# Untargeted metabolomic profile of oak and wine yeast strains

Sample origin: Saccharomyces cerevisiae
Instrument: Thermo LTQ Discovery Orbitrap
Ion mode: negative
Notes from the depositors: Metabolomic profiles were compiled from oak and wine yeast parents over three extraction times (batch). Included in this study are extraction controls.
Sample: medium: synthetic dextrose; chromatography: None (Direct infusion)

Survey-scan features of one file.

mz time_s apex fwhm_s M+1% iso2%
368.807 9 5.0e5 7 - -
216.909 9 4.2e5 9 - -
655.651 9 4.1e5 3 - -
196.923 9 2.7e5 6 - -
655.554 9 1.5e5 3 - -
352.833 9 1.5e5 8 - -
655.471 9 1.0e5 4 - -
370.804 9 9.8e4 7 - -
163.940 9 8.7e4 6 - -
325.184 9 7.5e4 7 - -
265.148 9 7.0e4 6 - -
72.847 9 6.3e4 5 - -
163.991 9 6.2e4 2 - -
269.212 9 4.6e4 5 - -
72.851 9 4.5e4 5 - -
272.231 9 3.4e4 6 - -
496.045 9 3.0e4 4 - -
232.883 10 2.7e6 9 - -
656.320 10 2.8e5 6 - -
119.035 10 1.7e5 12 - -
102.056 10 1.1e5 11 - -
72.927 10 7.5e4 8 - -
72.933 10 4.2e4 2 - -
146.065 10 2.5e4 4 - -
326.571 10 1.9e5 4 - -
163.924 10 5.4e4 6 - -
195.927 10 3.9e4 5 - -
81.644 10 2.8e4 8 - -
655.877 11 5.1e5 5 - -
59.014 11 2.0e5 14 - -
163.966 11 1.2e5 8 - -
504.729 11 1.1e5 6 - -
96.958 11 1.1e5 4 - -
163.993 11 9.5e4 3 - -
72.882 11 8.4e4 4 - -
163.970 11 7.7e4 9 - -
163.932 11 7.3e4 3 - -
215.033 11 5.8e4 8 - -
297.243 11 3.9e4 6 - -
297.153 11 3.4e4 2 - -
656.112 11 4.1e5 7 - -
91.040 11 2.2e5 10 - -
164.016 11 1.1e5 3 - -
234.883 11 1.1e5 8 - -
404.043 11 5.7e4 11 - -
88.041 11 4.1e4 8 - -
149.046 11 2.7e4 7 - -
656.265 12 4.3e5 2 - -
232.893 12 3.2e5 9 - -
495.042 12 2.4e5 11 - -
164.071 12 9.2e4 6 - -
72.921 12 6.6e4 3 - -
488.755 12 5.9e4 2 - -
282.252 12 3.9e4 4 - -
184.986 12 3.5e4 10 - -
279.019 12 3.5e4 3 - -
229.012 12 3.1e4 8 - -
195.715 12 2.9e4 2 - -
277.023 12 7.3e5 6 - -
194.937 12 7.2e5 7 - -
306.076 12 1.5e5 12 - -
270.839 12 1.1e5 9 - -
254.958 12 9.7e4 8 - -
163.987 12 9.5e4 7 - -
434.928 12 4.9e4 7 - -
506.726 12 4.4e4 5 - -
390.788 12 3.1e4 2 - -
655.905 12 3.1e5 3 - -
450.902 12 1.8e5 7 - -
78.959 12 1.6e5 13 - -
272.055 12 1.2e5 4 - -
206.937 12 1.1e5 10 - -
326.566 12 9.5e4 5 - -
131.035 12 5.6e4 14 - -
278.036 12 4.3e4 6 - -
296.968 12 3.0e4 3 - -
111.009 12 2.9e4 5 - -
96.970 13 5.7e5 11 - -
655.717 13 4.8e5 1 - -
655.650 13 3.1e5 4 - -
655.821 13 2.9e5 6 - -
655.498 13 1.6e5 5 - -
163.921 13 8.4e4 7 - -
163.909 13 7.5e4 8 - -
280.985 13 7.2e4 14 - -
397.075 13 6.9e4 9 - -
195.710 13 4.3e4 3 - -
72.855 13 4.3e4 11 - -
655.960 13 2.9e5 2 - -
163.933 13 9.6e4 4 - -
163.914 13 6.7e4 4 - -
406.763 13 5.9e4 7 - -
72.840 13 5.2e4 5 - -
72.848 13 5.0e4 2 - -
309.027 13 2.8e4 2 - -
656.408 14 2.5e5 2 - -
174.089 14 1.9e5 14 - -
72.928 14 5.8e4 6 - -
326.109 14 3.9e4 5 - -
281.969 14 3.8e4 8 - -
